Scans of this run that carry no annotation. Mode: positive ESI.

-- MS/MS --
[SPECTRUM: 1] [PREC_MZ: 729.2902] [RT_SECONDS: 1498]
Product m/z, RA
265.247, 0.056
309.262, 0.028
316.115, 0.031
337.157, 0.061
350.123, 0.382
351.129, 0.115
365.150, 1.000
366.151, 0.316
367.151, 0.029
383.326, 0.081
384.335, 0.031
429.298, 0.086
727.458, 0.127
729.292, 0.863

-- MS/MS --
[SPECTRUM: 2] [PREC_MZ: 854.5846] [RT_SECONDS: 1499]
Product m/z, RA
121.063, 0.223
122.069, 0.085
133.082, 0.345
291.228, 0.406
292.238, 0.082
335.257, 0.071
353.206, 0.072
455.253, 0.065
712.411, 0.074
837.539, 0.210
838.551, 0.801
839.564, 0.243
840.561, 0.155
854.582, 1.000

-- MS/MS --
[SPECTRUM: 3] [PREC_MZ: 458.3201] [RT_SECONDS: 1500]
Product m/z, RA
91.052, 0.292
103.053, 0.334
105.075, 0.186
107.081, 0.201
119.081, 0.326
121.063, 0.930
133.088, 0.334
289.260, 0.168
291.234, 1.000
292.229, 0.233
299.178, 0.250
309.193, 0.369
315.185, 0.336
371.232, 0.167

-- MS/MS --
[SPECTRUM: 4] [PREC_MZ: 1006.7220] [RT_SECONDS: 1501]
Product m/z, RA
89.054, 0.027
95.082, 0.073
107.088, 0.016
109.101, 0.037
117.090, 0.025
133.091, 0.037
151.140, 0.020
275.272, 0.016
293.276, 0.019
731.436, 0.044
971.681, 0.082
972.683, 0.084
990.572, 0.016
1006.719, 1.000

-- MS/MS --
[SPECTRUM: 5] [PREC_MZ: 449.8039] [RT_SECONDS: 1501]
Product m/z, RA
92.058, 0.171
103.053, 0.203
121.062, 0.436
130.066, 0.174
133.088, 0.167
287.169, 0.161
291.235, 0.538
321.153, 0.256
395.298, 1.000
396.296, 0.669
397.301, 0.938
398.306, 0.197
413.307, 0.269
447.381, 0.210

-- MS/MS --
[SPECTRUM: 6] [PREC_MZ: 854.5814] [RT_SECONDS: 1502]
Product m/z, RA
105.069, 0.046
117.086, 0.049
121.064, 0.079
133.085, 0.180
291.229, 0.171
292.234, 0.124
335.255, 0.064
336.263, 0.041
441.273, 0.051
837.565, 0.201
838.560, 0.782
839.555, 0.266
840.557, 0.054
854.581, 1.000

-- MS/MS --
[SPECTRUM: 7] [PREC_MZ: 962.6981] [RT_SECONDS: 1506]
Product m/z, RA
95.082, 0.286
107.085, 0.185
109.101, 0.160
110.118, 0.124
117.091, 0.158
133.085, 0.185
335.150, 0.119
398.253, 0.165
666.250, 0.096
927.643, 0.204
928.659, 0.512
929.654, 0.272
930.662, 0.146
962.708, 1.000

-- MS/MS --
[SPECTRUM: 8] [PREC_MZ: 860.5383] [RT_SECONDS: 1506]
Product m/z, RA
139.126, 0.138
146.068, 0.132
252.181, 0.155
275.214, 0.148
299.206, 0.155
316.173, 0.145
374.065, 0.158
386.417, 0.132
581.339, 0.197
583.332, 0.171
621.390, 0.135
727.456, 0.247
846.508, 0.155
860.533, 1.000

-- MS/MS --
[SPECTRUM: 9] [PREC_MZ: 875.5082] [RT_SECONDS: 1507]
Product m/z, RA
313.281, 0.824
346.051, 0.745
349.118, 0.863
395.715, 1.000
447.285, 0.882
448.284, 0.726
450.246, 0.863
489.332, 0.804
556.254, 0.745
598.166, 0.765
633.197, 0.745
643.926, 0.863
662.392, 0.726
703.464, 0.745

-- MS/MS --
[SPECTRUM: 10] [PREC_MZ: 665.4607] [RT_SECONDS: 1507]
Product m/z, RA
95.082, 0.684
109.100, 0.833
133.083, 0.459
265.244, 0.687
287.212, 0.578
309.273, 1.000
335.141, 0.463
353.228, 0.452
353.312, 0.503
354.298, 0.592
386.399, 0.361
397.309, 0.354
573.437, 0.398
663.445, 0.361

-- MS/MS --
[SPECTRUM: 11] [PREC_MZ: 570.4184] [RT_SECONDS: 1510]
Product m/z, RA
133.085, 0.189
149.027, 0.307
227.186, 0.174
270.024, 0.126
279.161, 0.354
301.121, 0.161
359.280, 0.347
360.290, 0.125
371.221, 0.168
403.323, 0.156
553.402, 1.000
554.399, 0.562
568.451, 0.232
570.413, 0.877

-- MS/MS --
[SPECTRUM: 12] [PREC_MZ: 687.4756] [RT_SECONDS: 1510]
Product m/z, RA
117.087, 0.633
265.254, 0.771
266.261, 0.408
282.699, 0.362
309.234, 0.464
337.247, 0.464
353.299, 0.490
359.114, 0.393
437.328, 0.403
589.415, 1.000
652.487, 0.597
678.951, 0.469
684.419, 0.791
685.432, 0.684

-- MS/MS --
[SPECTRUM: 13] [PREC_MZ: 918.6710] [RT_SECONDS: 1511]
Product m/z, RA
95.083, 0.459
257.215, 0.504
302.680, 0.459
352.100, 0.549
370.130, 0.406
380.179, 0.406
403.145, 0.459
414.349, 0.549
439.236, 0.406
509.135, 0.487
884.635, 0.450
885.635, 1.000
886.613, 0.613
904.642, 0.766

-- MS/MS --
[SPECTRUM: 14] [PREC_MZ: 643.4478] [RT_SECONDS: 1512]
Product m/z, RA
123.111, 0.191
133.090, 0.297
265.152, 0.417
265.251, 1.000
283.169, 0.187
284.698, 0.193
287.180, 0.205
309.272, 0.644
353.301, 0.667
397.245, 0.459
441.342, 0.246
599.494, 0.191
641.457, 0.283
643.444, 0.586

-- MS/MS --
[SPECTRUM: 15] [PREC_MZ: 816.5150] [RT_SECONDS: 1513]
Product m/z, RA
281.160, 0.013
332.168, 0.014
357.228, 0.017
396.272, 0.013
405.120, 0.016
445.121, 0.020
582.074, 0.014
582.250, 0.013
645.538, 0.016
705.415, 0.015
730.393, 0.016
731.420, 0.016
802.516, 0.015
816.515, 1.000

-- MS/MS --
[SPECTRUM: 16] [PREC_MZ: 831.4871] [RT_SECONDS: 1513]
Product m/z, RA
316.116, 0.040
418.139, 0.033
418.361, 0.040
420.318, 0.027
436.339, 0.070
443.882, 0.026
535.341, 0.061
536.341, 0.032
641.491, 0.029
667.325, 0.029
676.257, 0.031
796.543, 0.027
816.564, 0.034
831.482, 1.000

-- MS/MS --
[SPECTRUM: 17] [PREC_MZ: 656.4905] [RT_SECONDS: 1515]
Product m/z, RA
100.083, 0.041
119.076, 0.039
133.086, 0.041
157.122, 0.066
265.246, 0.070
331.251, 0.038
389.293, 0.051
407.299, 0.046
423.291, 0.037
483.347, 0.048
639.469, 0.225
640.480, 0.064
641.494, 0.072
656.494, 1.000

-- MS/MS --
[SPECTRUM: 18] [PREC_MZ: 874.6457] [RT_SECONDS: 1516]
Product m/z, RA
95.087, 0.203
137.060, 0.194
305.096, 0.203
327.201, 0.203
406.057, 0.189
557.224, 0.203
566.223, 0.211
580.285, 0.189
612.452, 0.207
631.333, 0.229
740.454, 0.211
778.557, 0.194
840.616, 0.753
841.619, 1.000

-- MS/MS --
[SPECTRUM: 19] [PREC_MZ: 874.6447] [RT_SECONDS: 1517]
Product m/z, RA
92.056, 0.284
107.075, 0.421
420.367, 0.273
426.356, 0.295
473.284, 0.333
521.339, 0.268
664.987, 0.312
691.624, 0.268
759.642, 0.268
796.604, 0.279
840.618, 0.913
841.622, 1.000
860.524, 0.312
874.638, 0.355

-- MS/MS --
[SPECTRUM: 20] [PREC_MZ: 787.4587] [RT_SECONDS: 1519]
Product m/z, RA
110.017, 0.009
184.064, 0.009
271.176, 0.010
273.189, 0.011
363.233, 0.011
383.252, 0.020
409.275, 0.010
457.321, 0.010
554.445, 0.009
646.425, 0.011
700.005, 0.011
752.573, 0.017
772.521, 0.013
787.458, 1.000

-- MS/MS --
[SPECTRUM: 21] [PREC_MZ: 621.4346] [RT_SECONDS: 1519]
Product m/z, RA
109.108, 0.426
133.083, 0.640
265.256, 0.649
283.167, 0.615
309.269, 1.000
321.141, 0.546
323.248, 0.755
353.221, 0.413
353.310, 0.419
441.346, 0.335
459.355, 0.450
541.440, 0.413
545.413, 0.447
621.428, 0.382

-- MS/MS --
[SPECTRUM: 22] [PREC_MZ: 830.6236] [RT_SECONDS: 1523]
Product m/z, RA
371.291, 0.868
372.291, 0.584
389.298, 0.367
390.302, 0.281
407.313, 0.259
424.339, 0.576
425.348, 0.335
427.248, 0.590
429.297, 0.210
533.315, 0.197
795.573, 0.369
796.579, 0.821
797.586, 0.423
830.622, 1.000

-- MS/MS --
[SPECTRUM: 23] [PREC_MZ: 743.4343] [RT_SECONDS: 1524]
Product m/z, RA
336.249, 0.007
341.226, 0.013
343.122, 0.007
429.295, 0.034
430.311, 0.014
445.268, 0.011
446.269, 0.007
459.285, 0.009
605.532, 0.008
683.436, 0.010
707.518, 0.014
740.553, 0.008
741.440, 0.048
743.434, 1.000

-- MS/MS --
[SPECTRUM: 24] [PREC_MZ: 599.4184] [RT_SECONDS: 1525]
Product m/z, RA
109.096, 0.332
133.077, 0.576
265.158, 0.358
265.259, 0.741
266.252, 0.279
283.201, 0.297
301.135, 0.383
309.271, 0.566
353.294, 0.551
397.312, 0.592
412.303, 0.294
459.353, 0.354
591.364, 0.389
597.390, 1.000

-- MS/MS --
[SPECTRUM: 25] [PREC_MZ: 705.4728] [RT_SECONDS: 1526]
Product m/z, RA
121.063, 0.199
131.080, 0.219
133.087, 0.358
291.231, 1.000
292.236, 0.422
317.243, 0.249
335.254, 0.916
353.231, 0.204
371.300, 0.255
529.370, 0.219
579.340, 0.216
580.334, 0.247
702.410, 0.269
703.420, 0.229

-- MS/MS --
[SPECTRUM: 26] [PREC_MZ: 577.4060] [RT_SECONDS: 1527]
Product m/z, RA
105.075, 0.294
107.090, 0.381
109.099, 0.687
121.064, 0.355
133.083, 0.291
265.259, 0.626
266.270, 0.313
277.227, 0.309
301.133, 0.875
309.276, 1.000
310.275, 0.415
353.291, 0.487
415.246, 0.302
441.255, 0.302

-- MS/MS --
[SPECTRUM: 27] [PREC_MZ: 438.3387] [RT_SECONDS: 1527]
Product m/z, RA
95.079, 0.297
107.109, 0.156
124.080, 0.144
125.088, 0.144
170.105, 0.144
269.221, 0.159
315.227, 0.135
364.311, 0.135
419.335, 0.222
420.320, 0.162
421.325, 0.219
427.509, 0.132
432.125, 0.165
436.337, 1.000

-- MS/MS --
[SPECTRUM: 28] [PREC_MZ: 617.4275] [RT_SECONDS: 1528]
Product m/z, RA
131.068, 0.178
133.086, 0.211
309.190, 0.352
316.186, 0.196
319.219, 0.367
321.145, 1.000
322.145, 0.208
371.265, 0.274
383.275, 0.171
441.267, 0.196
503.298, 0.168
523.420, 0.319
540.435, 0.319
615.382, 0.281

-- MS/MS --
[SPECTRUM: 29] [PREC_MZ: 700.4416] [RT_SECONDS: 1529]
Product m/z, RA
95.082, 0.029
109.104, 0.037
127.036, 0.031
163.060, 0.019
285.285, 0.018
325.107, 0.031
341.306, 0.537
342.309, 0.087
359.315, 1.000
360.318, 0.277
361.326, 0.028
365.152, 0.016
423.302, 0.024
663.506, 0.019

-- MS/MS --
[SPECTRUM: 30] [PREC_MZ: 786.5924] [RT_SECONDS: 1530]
Product m/z, RA
91.049, 0.034
95.082, 0.030
96.077, 0.023
109.097, 0.069
121.099, 0.023
337.329, 0.024
355.254, 0.022
381.333, 0.032
503.327, 0.052
707.507, 0.024
751.560, 0.535
752.561, 0.367
753.554, 0.089
786.595, 1.000

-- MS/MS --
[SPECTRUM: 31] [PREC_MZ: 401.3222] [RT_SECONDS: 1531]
Product m/z, RA
91.053, 0.074
109.096, 0.061
119.080, 0.065
142.075, 0.064
270.110, 0.064
277.220, 0.419
295.229, 0.526
296.223, 0.166
365.301, 0.283
366.303, 0.116
366.392, 0.058
379.411, 0.064
382.306, 0.051
399.270, 1.000

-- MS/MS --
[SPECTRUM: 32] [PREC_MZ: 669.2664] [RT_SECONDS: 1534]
Product m/z, RA
118.071, 0.040
305.130, 0.221
306.125, 0.056
307.127, 0.064
320.117, 0.129
335.137, 0.688
336.143, 0.148
350.123, 0.037
365.147, 0.234
366.152, 0.065
423.311, 0.064
589.431, 0.101
590.434, 0.032
669.267, 1.000

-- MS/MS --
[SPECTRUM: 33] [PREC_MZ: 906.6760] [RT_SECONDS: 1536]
Product m/z, RA
95.049, 0.628
117.089, 1.000
209.035, 0.577
339.035, 0.603
371.254, 0.564
407.311, 0.654
466.325, 0.551
487.240, 0.551
516.320, 0.641
529.318, 0.551
552.388, 0.551
605.341, 0.782
664.292, 0.615
772.448, 0.603

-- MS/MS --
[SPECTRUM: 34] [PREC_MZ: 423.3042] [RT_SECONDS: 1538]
Product m/z, RA
105.069, 0.030
319.240, 0.025
337.252, 0.096
338.253, 0.057
341.253, 0.032
355.265, 0.242
356.265, 0.065
369.276, 0.196
370.281, 0.047
371.278, 0.022
387.283, 0.249
388.290, 0.087
389.284, 0.027
423.305, 1.000

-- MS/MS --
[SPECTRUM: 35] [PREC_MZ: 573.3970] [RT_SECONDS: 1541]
Product m/z, RA
89.053, 0.172
133.088, 0.444
291.226, 1.000
292.221, 0.212
297.236, 0.154
310.191, 0.152
317.251, 0.145
335.265, 0.194
343.113, 0.168
447.259, 0.323
528.393, 0.163
570.510, 0.150
571.473, 0.194
573.400, 0.346

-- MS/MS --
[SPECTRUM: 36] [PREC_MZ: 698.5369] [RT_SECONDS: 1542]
Product m/z, RA
133.083, 0.064
321.129, 0.067
335.139, 0.226
336.147, 0.111
350.122, 0.107
359.313, 0.080
365.148, 0.550
366.151, 0.079
415.257, 0.123
416.249, 0.072
663.506, 1.000
664.505, 0.506
665.518, 0.080
698.538, 0.684

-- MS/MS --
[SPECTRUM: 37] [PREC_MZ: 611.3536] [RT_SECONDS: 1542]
Product m/z, RA
120.080, 0.007
123.071, 0.006
270.032, 0.007
327.197, 0.007
343.132, 0.007
383.330, 0.008
427.287, 0.012
444.391, 0.007
501.315, 0.007
522.293, 0.007
575.441, 0.019
576.463, 0.009
609.362, 0.023
611.355, 1.000

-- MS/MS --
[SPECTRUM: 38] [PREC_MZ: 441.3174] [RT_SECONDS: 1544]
Product m/z, RA
105.025, 0.527
108.042, 0.637
167.855, 0.494
269.105, 1.000
271.149, 0.593
279.223, 0.505
284.945, 0.527
291.243, 0.648
296.254, 0.846
297.108, 0.736
315.179, 0.912
388.330, 0.527
400.218, 0.758
439.321, 0.571

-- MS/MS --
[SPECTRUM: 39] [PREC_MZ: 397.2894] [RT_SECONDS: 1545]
Product m/z, RA
98.085, 1.000
123.050, 0.667
126.040, 0.480
144.061, 0.480
271.166, 0.533
300.240, 0.707
316.210, 0.467
337.235, 0.627
346.210, 0.507
349.309, 0.667
361.270, 0.613
368.101, 0.760
382.208, 0.746
395.335, 0.546

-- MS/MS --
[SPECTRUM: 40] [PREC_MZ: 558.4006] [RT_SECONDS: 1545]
Product m/z, RA
103.042, 0.957
265.263, 0.571
283.166, 0.395
285.159, 1.000
291.233, 0.709
300.147, 0.567
335.254, 0.471
353.204, 0.562
397.234, 0.776
417.219, 0.619
423.310, 0.952
426.339, 0.348
539.410, 0.371
541.366, 0.490

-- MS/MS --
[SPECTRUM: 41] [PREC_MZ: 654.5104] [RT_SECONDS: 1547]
Product m/z, RA
95.081, 0.069
109.103, 0.059
133.087, 0.052
321.141, 0.099
337.301, 0.058
343.126, 0.146
371.224, 0.305
372.220, 0.077
381.342, 0.058
619.473, 1.000
619.656, 0.065
620.484, 0.354
621.474, 0.055
654.511, 0.377

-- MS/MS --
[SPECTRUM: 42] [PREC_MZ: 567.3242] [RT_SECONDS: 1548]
Product m/z, RA
95.077, 0.008
123.110, 0.008
270.039, 0.025
271.033, 0.010
313.733, 0.008
331.755, 0.010
371.226, 0.017
415.302, 0.013
425.364, 0.012
531.433, 0.012
548.441, 0.009
564.406, 0.015
565.351, 0.025
567.326, 1.000

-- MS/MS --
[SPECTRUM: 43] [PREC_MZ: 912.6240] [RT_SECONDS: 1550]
Product m/z, RA
97.063, 1.000
154.092, 0.772
286.162, 0.719
315.181, 0.702
337.301, 0.737
364.277, 0.754
422.320, 0.737
423.314, 0.912
465.209, 0.684
555.578, 0.825
611.265, 0.702
617.552, 0.719
779.468, 0.754
825.533, 0.807

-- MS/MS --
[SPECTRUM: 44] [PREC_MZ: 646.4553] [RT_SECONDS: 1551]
Product m/z, RA
130.034, 0.546
133.085, 1.000
294.684, 0.249
302.149, 0.273
316.189, 0.514
319.222, 0.273
323.238, 0.253
327.225, 0.273
355.233, 0.297
367.226, 0.671
616.460, 0.325
631.385, 0.494
644.315, 0.374
644.496, 0.333

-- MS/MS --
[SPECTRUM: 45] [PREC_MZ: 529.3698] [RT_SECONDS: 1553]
Product m/z, RA
106.071, 0.135
118.067, 0.107
121.063, 0.181
133.087, 0.415
154.085, 0.195
273.141, 0.177
273.221, 0.168
291.227, 1.000
301.131, 0.112
301.270, 0.215
359.200, 0.119
384.323, 0.208
403.228, 0.291
527.404, 0.251

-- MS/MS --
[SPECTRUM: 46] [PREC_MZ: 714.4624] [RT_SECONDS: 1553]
Product m/z, RA
95.084, 0.030
109.037, 0.016
109.100, 0.062
111.112, 0.018
127.038, 0.034
163.061, 0.028
281.284, 0.028
325.111, 0.038
355.320, 0.685
356.320, 0.182
357.319, 0.024
373.330, 1.000
374.333, 0.260
375.331, 0.022

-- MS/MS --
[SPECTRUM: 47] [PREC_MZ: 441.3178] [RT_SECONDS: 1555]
Product m/z, RA
93.060, 0.522
135.076, 0.451
291.235, 1.000
311.247, 0.478
315.165, 0.672
316.190, 0.717
317.246, 0.478
324.081, 0.495
338.330, 0.549
380.386, 0.947
394.150, 0.451
421.332, 0.717
423.286, 0.522
425.360, 0.655

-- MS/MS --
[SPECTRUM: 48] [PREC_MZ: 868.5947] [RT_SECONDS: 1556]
Product m/z, RA
129.090, 0.542
292.234, 0.448
345.246, 0.402
350.372, 0.448
359.102, 0.411
372.236, 0.448
403.270, 0.477
415.119, 0.458
423.293, 0.467
527.755, 0.430
548.363, 0.430
550.385, 0.430
603.501, 0.448
852.571, 1.000

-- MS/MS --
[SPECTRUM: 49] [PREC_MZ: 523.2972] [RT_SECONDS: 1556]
Product m/z, RA
104.103, 0.014
131.086, 0.011
250.729, 0.007
270.073, 0.015
288.073, 0.011
289.098, 0.007
335.224, 0.008
341.297, 0.007
424.319, 0.008
508.369, 0.010
517.189, 0.007
520.415, 0.016
521.320, 0.026
523.301, 1.000

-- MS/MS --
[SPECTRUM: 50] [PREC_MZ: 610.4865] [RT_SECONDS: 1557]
Product m/z, RA
95.080, 0.068
109.099, 0.068
293.286, 0.053
327.201, 0.486
328.204, 0.085
331.225, 0.073
337.307, 0.086
381.330, 0.048
575.451, 1.000
576.456, 0.328
577.440, 0.031
595.442, 0.032
608.407, 0.119
610.486, 0.155

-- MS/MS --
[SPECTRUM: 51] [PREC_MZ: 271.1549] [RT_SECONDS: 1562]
Product m/z, RA
113.053, 0.519
121.066, 1.000
128.040, 0.789

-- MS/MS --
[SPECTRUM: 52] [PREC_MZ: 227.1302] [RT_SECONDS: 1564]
Product m/z, RA
91.047, 0.172
103.073, 0.318
106.070, 0.338
120.941, 0.083
121.066, 1.000
143.092, 0.223
152.031, 0.115

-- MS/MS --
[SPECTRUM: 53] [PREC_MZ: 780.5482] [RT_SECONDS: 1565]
Product m/z, RA
117.084, 0.011
147.104, 0.013
261.222, 0.032
262.232, 0.031
292.313, 0.011
305.253, 0.031
308.921, 0.011
331.252, 0.013
537.395, 0.012
647.375, 0.012
763.525, 0.118
764.519, 0.063
765.547, 0.013
780.545, 1.000

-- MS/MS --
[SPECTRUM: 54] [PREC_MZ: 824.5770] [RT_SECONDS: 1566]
Product m/z, RA
285.219, 0.052
292.057, 0.049
364.157, 0.078
375.261, 0.055
423.298, 0.081
424.310, 0.058
425.353, 0.070
439.314, 0.069
691.387, 0.055
807.542, 0.133
808.551, 0.237
811.583, 0.074
817.203, 0.059
824.577, 1.000

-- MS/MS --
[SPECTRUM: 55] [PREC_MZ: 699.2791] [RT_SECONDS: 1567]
Product m/z, RA
118.063, 0.019
121.063, 0.020
307.136, 0.026
320.115, 0.133
321.121, 0.031
335.137, 0.282
336.141, 0.088
337.157, 0.023
350.125, 0.266
351.128, 0.056
365.148, 0.477
366.153, 0.119
681.261, 0.024
699.281, 1.000

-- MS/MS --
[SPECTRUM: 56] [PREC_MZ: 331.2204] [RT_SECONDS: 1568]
Product m/z, RA
95.078, 0.012
97.067, 0.017
107.074, 0.017
108.074, 0.017
109.099, 0.033
131.111, 0.020
271.971, 0.015
272.242, 0.022
281.291, 0.019
298.179, 0.021
312.292, 0.081
313.287, 0.045
329.263, 0.020
331.224, 1.000

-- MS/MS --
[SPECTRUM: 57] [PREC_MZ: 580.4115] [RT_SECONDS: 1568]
Product m/z, RA
99.078, 0.194
117.087, 0.098
147.110, 0.080
265.158, 0.123
270.035, 0.268
309.192, 0.179
315.282, 0.086
365.325, 0.226
371.238, 0.081
380.346, 0.079
383.334, 1.000
384.327, 0.204
472.274, 0.175
578.362, 0.128

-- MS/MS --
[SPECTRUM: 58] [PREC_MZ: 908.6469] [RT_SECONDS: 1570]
Product m/z, RA
117.094, 0.308
118.102, 0.269
119.040, 0.263
291.265, 0.321
293.199, 0.500
349.274, 0.455
355.191, 0.314
414.253, 0.327
521.291, 0.359
558.237, 0.282
695.569, 0.333
713.477, 1.000
797.176, 0.314
895.603, 0.391

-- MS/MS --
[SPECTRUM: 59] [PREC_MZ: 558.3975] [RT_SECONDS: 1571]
Product m/z, RA
107.083, 0.533
130.035, 0.583
131.065, 0.753
133.084, 0.912
265.163, 0.934
283.172, 0.654
315.288, 1.000
353.226, 0.626
397.237, 0.670
415.254, 0.659
423.297, 0.819
441.272, 0.857
459.286, 0.583
486.305, 0.588

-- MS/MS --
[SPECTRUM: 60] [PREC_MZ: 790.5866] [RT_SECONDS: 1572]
Product m/z, RA
107.080, 0.073
109.105, 0.049
277.232, 0.049
333.174, 0.047
357.146, 0.061
371.266, 0.055
375.246, 0.085
391.308, 0.057
423.315, 0.122
619.520, 0.062
700.580, 0.049
773.568, 0.130
774.557, 0.121
790.577, 1.000

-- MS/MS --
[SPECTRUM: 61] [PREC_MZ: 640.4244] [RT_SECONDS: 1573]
Product m/z, RA
95.084, 0.082
103.055, 0.070
105.069, 1.000
106.067, 0.052
109.099, 0.078
309.190, 0.056
329.190, 0.058
331.226, 0.290
332.224, 0.087
375.241, 0.055
459.270, 0.086
637.458, 0.068
638.482, 0.055
640.416, 0.334

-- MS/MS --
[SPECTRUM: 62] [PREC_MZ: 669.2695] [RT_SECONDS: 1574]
Product m/z, RA
118.067, 0.043
289.107, 0.026
303.106, 0.026
307.142, 0.080
319.108, 0.059
320.115, 0.301
321.121, 0.048
335.140, 0.814
336.140, 0.248
357.151, 0.036
375.252, 0.068
423.303, 0.043
589.430, 0.028
669.269, 1.000

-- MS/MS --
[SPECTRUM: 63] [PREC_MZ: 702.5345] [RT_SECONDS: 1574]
Product m/z, RA
296.285, 0.070
309.254, 0.063
315.305, 0.073
350.139, 0.086
365.145, 0.217
366.151, 0.121
503.310, 0.096
553.432, 0.072
684.483, 0.073
685.502, 0.495
686.506, 0.094
699.270, 0.259
700.502, 0.249
702.532, 1.000

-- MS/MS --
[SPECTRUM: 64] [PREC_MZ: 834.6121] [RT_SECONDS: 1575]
Product m/z, RA
95.086, 0.076
109.072, 0.066
134.081, 0.070
270.082, 0.068
313.097, 0.063
314.723, 0.065
315.716, 0.072
347.213, 0.068
357.146, 0.176
441.343, 0.068
483.231, 0.065
501.037, 0.063
818.586, 0.091
834.609, 1.000

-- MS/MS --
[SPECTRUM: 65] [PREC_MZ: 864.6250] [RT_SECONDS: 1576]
Product m/z, RA
113.060, 0.288
121.062, 0.723
147.069, 0.328
261.213, 0.435
305.243, 0.282
349.274, 0.316
375.251, 0.458
465.321, 0.339
493.354, 0.305
506.265, 0.316
848.573, 1.000
849.615, 0.412
850.605, 0.362
851.565, 0.661

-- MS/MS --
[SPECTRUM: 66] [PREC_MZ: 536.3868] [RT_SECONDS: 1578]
Product m/z, RA
130.042, 0.482
133.090, 1.000
265.164, 0.764
284.182, 0.432
309.189, 0.769
315.157, 0.477
315.288, 0.764
353.221, 0.884
371.247, 0.457
377.319, 0.422
397.245, 0.869
459.276, 0.558
519.363, 0.472
534.463, 0.849

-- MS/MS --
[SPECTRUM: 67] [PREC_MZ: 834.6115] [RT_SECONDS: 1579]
Product m/z, RA
113.054, 0.089
133.097, 0.073
309.186, 0.110
386.123, 0.066
397.240, 0.070
398.251, 0.073
436.254, 0.066
439.239, 0.077
524.328, 0.070
635.390, 0.097
817.596, 0.188
818.581, 0.260
820.576, 0.065
834.609, 1.000

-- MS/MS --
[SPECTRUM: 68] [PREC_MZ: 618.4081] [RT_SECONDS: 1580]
Product m/z, RA
105.067, 1.000
106.067, 0.127
109.100, 0.061
133.086, 0.121
265.160, 0.089
323.216, 0.081
326.259, 0.056
415.257, 0.089
459.284, 0.074
564.382, 0.072
598.452, 0.100
599.454, 0.062
615.455, 0.057
616.478, 0.096

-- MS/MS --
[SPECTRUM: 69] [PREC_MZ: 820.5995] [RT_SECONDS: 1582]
Product m/z, RA
89.056, 0.035
121.061, 0.030
133.097, 0.029
261.207, 0.037
301.282, 0.029
305.245, 0.058
353.207, 0.041
357.129, 0.031
423.309, 0.106
803.574, 0.135
804.571, 0.249
805.582, 0.047
807.544, 0.206
820.601, 1.000

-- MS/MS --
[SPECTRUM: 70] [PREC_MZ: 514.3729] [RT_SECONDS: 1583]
Product m/z, RA
117.087, 0.318
133.084, 1.000
315.278, 0.241
327.191, 0.253
340.300, 0.159
353.208, 0.361
379.298, 0.173
406.243, 0.284
439.339, 0.177
441.270, 0.173
459.294, 0.216
503.311, 0.169
511.553, 0.355
512.325, 0.196

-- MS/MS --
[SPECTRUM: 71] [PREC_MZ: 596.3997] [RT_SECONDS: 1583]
Product m/z, RA
103.052, 0.058
105.069, 1.000
106.074, 0.128
133.089, 0.060
309.192, 0.046
327.207, 0.026
329.191, 0.034
371.230, 0.028
373.217, 0.026
415.250, 0.027
547.346, 0.025
564.349, 0.026
591.369, 0.052
594.574, 0.024

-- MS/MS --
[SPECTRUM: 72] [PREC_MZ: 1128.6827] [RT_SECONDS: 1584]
Product m/z, RA
104.056, 0.168
105.069, 0.644
106.073, 0.095
109.100, 0.099
133.095, 0.138
329.196, 0.314
353.207, 0.090
357.146, 0.110
373.219, 0.092
457.069, 0.117
592.378, 0.091
719.413, 0.112
796.572, 0.102
1128.669, 1.000

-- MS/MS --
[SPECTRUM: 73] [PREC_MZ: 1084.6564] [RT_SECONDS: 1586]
Product m/z, RA
103.047, 0.032
105.069, 0.460
106.072, 0.038
133.093, 0.030
251.139, 0.023
269.150, 0.020
327.187, 0.052
329.188, 0.220
330.199, 0.045
353.185, 0.026
373.218, 0.031
374.199, 0.024
1067.603, 0.032
1084.661, 1.000

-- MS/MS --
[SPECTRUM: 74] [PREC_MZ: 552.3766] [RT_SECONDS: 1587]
Product m/z, RA
91.046, 0.036
103.060, 0.039
105.068, 1.000
106.070, 0.070
109.106, 0.052
121.060, 0.040
131.084, 0.040
299.267, 0.042
327.186, 0.057
329.187, 0.068
357.150, 0.042
459.291, 0.038
550.362, 0.060
550.550, 0.038

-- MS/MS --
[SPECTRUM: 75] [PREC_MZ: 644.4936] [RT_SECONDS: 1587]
Product m/z, RA
133.085, 0.172
279.163, 0.074
291.229, 0.069
299.185, 0.056
305.251, 0.130
321.244, 0.071
327.203, 0.089
335.168, 0.080
459.275, 0.332
460.288, 0.069
491.286, 0.177
631.441, 1.000
632.421, 0.057
644.490, 0.399

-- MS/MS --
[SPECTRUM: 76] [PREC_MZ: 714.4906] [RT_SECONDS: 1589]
Product m/z, RA
95.080, 0.041
109.097, 0.082
111.112, 0.045
115.077, 0.046
325.119, 0.054
331.246, 0.041
355.322, 0.440
356.321, 0.128
373.331, 1.000
374.330, 0.253
375.337, 0.043
697.505, 0.068
698.517, 0.052
712.460, 0.040

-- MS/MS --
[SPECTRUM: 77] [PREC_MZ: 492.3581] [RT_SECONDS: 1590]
Product m/z, RA
95.081, 0.377
105.078, 0.529
107.078, 0.635
117.089, 0.406
119.088, 0.279
130.041, 0.942
133.085, 1.000
309.197, 0.434
353.206, 0.316
357.140, 0.672
358.154, 0.418
447.283, 0.328
459.273, 0.430
490.320, 0.303

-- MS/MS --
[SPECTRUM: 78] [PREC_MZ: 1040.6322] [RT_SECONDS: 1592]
Product m/z, RA
103.053, 0.023
105.069, 0.426
106.075, 0.073
121.061, 0.028
131.076, 0.027
133.085, 0.053
251.146, 0.031
329.193, 0.123
330.190, 0.046
357.153, 0.023
373.220, 0.027
1023.601, 0.031
1024.605, 0.032
1040.630, 1.000

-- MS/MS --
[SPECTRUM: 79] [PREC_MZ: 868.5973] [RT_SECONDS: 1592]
Product m/z, RA
91.072, 0.274
299.269, 0.285
303.265, 0.226
305.250, 0.661
328.193, 0.280
355.301, 0.215
370.177, 0.215
427.357, 0.242
428.329, 0.280
448.221, 0.220
449.249, 0.263
499.856, 0.274
852.602, 0.645
853.550, 1.000

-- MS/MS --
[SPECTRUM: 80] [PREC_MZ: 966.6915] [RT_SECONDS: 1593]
Product m/z, RA
133.082, 0.191
272.093, 0.206
299.234, 0.171
355.252, 0.202
357.149, 0.362
387.299, 0.206
421.334, 0.191
433.154, 0.183
449.346, 0.167
502.340, 0.187
579.514, 0.245
652.981, 0.179
950.673, 0.276
966.686, 1.000

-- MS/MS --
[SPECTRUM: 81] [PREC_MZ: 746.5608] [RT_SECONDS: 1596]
Product m/z, RA
133.082, 0.020
291.228, 0.014
309.198, 0.015
315.288, 0.028
385.276, 0.018
397.246, 0.019
547.331, 0.042
548.331, 0.020
605.552, 0.016
729.537, 0.210
730.536, 0.104
731.542, 0.031
744.501, 0.020
746.562, 1.000

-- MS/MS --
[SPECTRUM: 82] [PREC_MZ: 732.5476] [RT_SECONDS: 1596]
Product m/z, RA
133.088, 0.021
265.160, 0.011
301.274, 0.039
309.191, 0.022
349.277, 0.013
353.213, 0.019
547.329, 0.024
579.335, 0.014
633.447, 0.017
715.518, 0.243
716.521, 0.134
717.531, 0.029
719.490, 0.102
732.547, 1.000

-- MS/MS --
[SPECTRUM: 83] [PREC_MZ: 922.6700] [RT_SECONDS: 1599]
Product m/z, RA
118.091, 0.471
133.082, 0.912
291.226, 0.520
299.252, 1.000
300.249, 0.559
341.325, 0.529
381.248, 0.569
397.261, 0.471
403.363, 0.480
405.208, 0.441
464.441, 0.529
531.270, 0.510
532.858, 0.480
908.659, 0.569

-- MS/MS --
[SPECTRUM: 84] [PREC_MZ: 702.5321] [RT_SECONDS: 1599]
Product m/z, RA
133.090, 0.014
315.287, 0.028
373.117, 0.016
421.336, 0.018
503.310, 0.059
504.301, 0.015
565.509, 0.013
683.505, 0.011
685.505, 0.342
686.519, 0.126
687.508, 0.024
700.306, 0.016
700.499, 0.017
702.532, 1.000

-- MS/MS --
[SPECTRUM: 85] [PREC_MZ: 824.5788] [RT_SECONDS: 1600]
Product m/z, RA
121.063, 0.076
133.085, 0.077
149.100, 0.045
261.230, 0.059
262.226, 0.053
305.239, 0.101
331.259, 0.046
357.152, 0.075
423.307, 0.073
691.319, 0.050
807.537, 0.206
808.551, 0.261
809.562, 0.059
824.570, 1.000

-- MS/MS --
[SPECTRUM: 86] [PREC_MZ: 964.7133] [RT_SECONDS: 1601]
Product m/z, RA
111.152, 0.213
117.094, 0.521
271.288, 0.221
315.300, 0.229
357.144, 0.246
523.109, 0.238
640.474, 0.193
768.322, 0.197
829.548, 0.234
830.552, 0.320
947.691, 0.217
949.695, 0.246
950.752, 0.197
964.718, 1.000

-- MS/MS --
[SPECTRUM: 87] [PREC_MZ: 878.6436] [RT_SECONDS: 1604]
Product m/z, RA
110.074, 0.400
111.119, 0.373
117.116, 0.391
133.088, 1.000
134.083, 0.391
291.114, 0.391
357.148, 0.800
372.244, 0.364
410.163, 0.373
419.365, 0.382
806.174, 0.473
862.599, 0.918
863.593, 0.664
864.628, 0.573

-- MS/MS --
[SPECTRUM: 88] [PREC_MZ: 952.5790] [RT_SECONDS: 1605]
Product m/z, RA
91.051, 0.145
105.068, 1.000
106.073, 0.277
113.054, 0.309
117.092, 0.129
329.181, 0.145
368.419, 0.145
493.242, 0.212
544.980, 0.136
555.382, 0.157
833.483, 0.134
936.567, 0.442
937.548, 0.332
952.583, 0.205

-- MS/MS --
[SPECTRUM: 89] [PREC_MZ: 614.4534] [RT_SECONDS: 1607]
Product m/z, RA
103.038, 0.114
117.087, 0.117
283.170, 0.062
301.259, 0.062
309.200, 0.121
315.303, 0.071
327.207, 0.075
377.329, 0.071
415.255, 0.376
429.236, 0.092
533.361, 0.117
597.448, 1.000
598.463, 0.321
599.453, 0.152

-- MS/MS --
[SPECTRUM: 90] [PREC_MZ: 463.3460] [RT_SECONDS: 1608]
Product m/z, RA
105.067, 0.216
109.101, 0.294
117.080, 0.110
121.117, 0.124
133.096, 0.188
268.200, 0.138
276.164, 0.106
311.204, 0.106
337.250, 0.778
338.258, 0.152
355.271, 1.000
356.272, 0.350
447.334, 0.140
461.439, 0.138

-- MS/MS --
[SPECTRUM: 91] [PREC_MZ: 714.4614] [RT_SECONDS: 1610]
Product m/z, RA
95.081, 0.038
109.099, 0.056
111.117, 0.018
123.115, 0.021
127.038, 0.072
145.050, 0.025
163.064, 0.035
281.283, 0.017
325.112, 0.045
355.320, 0.452
356.324, 0.102
373.332, 1.000
374.334, 0.279
375.339, 0.036

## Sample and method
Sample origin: Bacteria (unidentified marine isolate)
MS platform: micrOTOF-Q II
Medium: A1 liquid medium
Material: bacterial culture extract
Method: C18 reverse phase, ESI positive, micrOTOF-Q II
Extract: ethyl acetate
Insecticidal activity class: C
Project: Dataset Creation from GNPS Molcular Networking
